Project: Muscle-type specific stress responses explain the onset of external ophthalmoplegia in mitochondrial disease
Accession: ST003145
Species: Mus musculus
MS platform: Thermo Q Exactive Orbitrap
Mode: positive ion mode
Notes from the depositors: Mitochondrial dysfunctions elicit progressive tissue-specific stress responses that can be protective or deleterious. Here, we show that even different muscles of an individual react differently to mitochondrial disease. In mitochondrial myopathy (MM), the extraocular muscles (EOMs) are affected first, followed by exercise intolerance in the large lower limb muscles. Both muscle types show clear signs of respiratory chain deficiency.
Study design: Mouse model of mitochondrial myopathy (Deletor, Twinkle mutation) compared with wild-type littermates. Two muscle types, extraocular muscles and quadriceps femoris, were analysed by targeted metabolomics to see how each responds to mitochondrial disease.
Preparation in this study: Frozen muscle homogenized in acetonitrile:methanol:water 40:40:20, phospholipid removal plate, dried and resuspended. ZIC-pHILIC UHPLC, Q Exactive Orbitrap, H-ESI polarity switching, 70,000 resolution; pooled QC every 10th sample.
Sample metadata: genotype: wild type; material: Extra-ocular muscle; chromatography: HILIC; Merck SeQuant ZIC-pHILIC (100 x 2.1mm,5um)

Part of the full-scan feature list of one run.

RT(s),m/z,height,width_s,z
664,522.119,1.2e6,14,-
665,528.174,1.7e6,10,-
665,310.087,8.7e5,21,-
666,103.131,7.9e5,10,-
666,326.108,7.5e5,16,-
667,309.094,1.9e6,15,-
667,272.091,1.4e6,10,-
668,419.144,2.0e6,8,-
668,148.073,1.3e6,13,-
668,171.076,1.2e6,16,-
668,101.071,1.1e6,12,-
668,186.106,9.3e5,12,-
669,57.045,1.6e6,14,-
669,434.143,1.3e6,6,-
670,129.066,2.1e6,23,-
670,132.198,1.5e6,19,-
670,132.106,1.2e6,9,-
670,87.055,9.7e5,28,-
670,435.128,7.2e5,6,-
672,270.064,1.6e6,9,-
672,131.957,8.9e5,10,-
672,58.065,6.3e5,9,-
676,343.164,1.0e6,20,-
676,116.107,6.9e5,103,-
676,406.202,6.5e5,83,-
677,119.090,1.4e6,25,-
677,384.114,1.1e6,12,-
677,116.071,6.4e5,44,-
680,266.123,8.8e5,16,-
680,72.081,6.5e5,47,-
681,97.991,4.9e5,8,-
682,228.111,1.1e6,10,-
682,139.018,8.2e5,9,-
682,195.123,5.8e5,30,-
682,184.065,5.5e5,16,-
682,358.183,4.4e5,8,-
683,245.113,1.1e6,13,-
683,144.065,7.4e5,12,-
683,319.119,6.6e5,15,-
683,329.005,5.1e5,63,-
